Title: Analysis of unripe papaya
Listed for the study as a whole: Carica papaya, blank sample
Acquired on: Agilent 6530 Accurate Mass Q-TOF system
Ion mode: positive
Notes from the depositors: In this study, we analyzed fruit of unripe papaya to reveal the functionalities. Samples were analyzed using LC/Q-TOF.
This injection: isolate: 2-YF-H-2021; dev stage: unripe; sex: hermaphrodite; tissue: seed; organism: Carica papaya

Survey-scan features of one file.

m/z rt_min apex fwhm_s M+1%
59.052 30.43 1.3e3 11 -
230.247 30.44 1.2e3 3 -
573.434 30.46 3.1e3 6 -
405.297 30.47 1.4e3 15 -
172.094 30.52 1.2e3 4 -
172.098 30.53 1.2e3 2 -
449.324 30.54 1.2e3 14 -
207.169 30.57 1.4e3 7 -
304.295 30.57 1.2e3 11 -
141.957 30.58 1.3e3 7 -
616.457 30.58 1.3e3 17 -
111.009 30.60 1.2e3 12 -
316.280 30.63 1.5e3 6 -
485.380 30.64 3.6e3 8 25
130.049 30.67 1.4e3 17 -
228.195 30.70 1.5e3 3 -
168.049 30.70 1.3e3 3 -
270.167 30.70 1.5e3 3 -
427.306 30.70 1.4e3 6 -
270.168 30.74 1.2e3 10 -
240.130 30.74 1.2e3 3 -
172.096 30.74 1.4e3 6 -
441.351 30.75 3.4e3 8 -
337.214 30.77 1.3e3 7 -
207.169 30.77 1.6e3 7 -
258.239 30.79 1.3e3 5 -
427.312 30.81 1.5e3 9 -
226.211 30.81 1.2e3 5 -
441.343 30.85 1.6e3 3 -
358.117 30.86 1.8e3 7 -
279.229 30.86 1.4e3 5 -
397.330 30.87 3.4e3 7 17
379.300 30.87 1.5e3 7 -
405.296 30.88 1.4e3 47 -
59.052 30.89 1.2e3 5 -
391.280 30.90 1.3e3 20 -
291.248 30.92 1.8e3 1 -
240.130 30.92 1.2e3 7 -
427.308 30.93 1.2e3 1 -
335.276 30.93 3.5e3 6 -
353.305 30.95 2.0e3 6 -
168.047 30.95 1.5e3 3 -
270.169 30.95 1.5e3 6 -
205.143 30.95 1.2e3 4 -
428.369 30.96 1.3e3 5 -
372.342 30.97 2.1e3 2 -
309.279 30.97 1.4e3 4 -
59.052 30.98 1.3e3 2 -
158.151 31.00 1.2e3 2 -
372.345 31.00 2.6e3 6 30
264.250 31.04 2.3e3 6 -
172.096 31.05 1.7e3 16 -
477.300 31.05 1.2e3 7 -
158.153 31.05 1.2e3 11 -
107.070 31.05 1.8e3 12 -
261.204 31.05 1.5e3 6 -
171.147 31.06 2.2e3 121 -
193.149 31.10 1.4e3 7 -
270.168 31.15 1.2e3 8 -
410.344 31.16 1.4e3 10 -
435.291 31.17 3.4e3 6 32
317.194 31.17 1.7e3 5 -
396.325 31.17 1.5e3 3 -
453.489 31.17 1.3e3 2 -
466.332 31.18 2.6e3 5 39
257.190 31.18 1.2e3 4 -
457.274 31.18 2.2e3 6 36
420.311 31.18 1.2e3 3 -
493.344 31.18 2.4e3 7 -
279.159 31.18 1.4e3 2 -
473.248 31.18 1.3e3 6 -
528.405 31.19 1.2e3 30 -
308.277 31.19 1.2e3 6 -
235.167 31.22 3.2e3 6 25
352.300 31.23 1.3e3 1 -
230.246 31.24 1.4e3 10 -
59.052 31.24 1.2e3 3 -
327.074 31.25 1.2e3 14 -
440.354 31.25 1.2e3 11 -
249.183 31.25 2.7e3 5 -
270.169 31.30 1.4e3 7 -
427.309 31.30 1.2e3 3 -
295.224 31.33 3.2e3 9 -
240.129 31.33 1.3e3 12 -
396.328 31.33 1.2e3 6 -
247.223 31.34 1.4e3 7 -
427.312 31.38 1.2e3 7 -
330.259 31.40 1.2e3 6 -
279.155 31.43 1.3e3 3 -
261.238 31.44 1.5e3 6 -
240.131 31.45 1.2e3 1 -
261.235 31.47 1.4e3 2 -
330.259 31.47 1.2e3 3 -
352.301 31.50 1.2e3 10 -
366.317 31.51 1.3e3 18 -
295.224 31.52 2.4e3 6 -
172.096 31.54 1.8e3 26 -
330.262 31.56 1.6e3 7 -
405.297 31.56 1.4e3 40 -
193.142 31.57 1.2e3 8 -
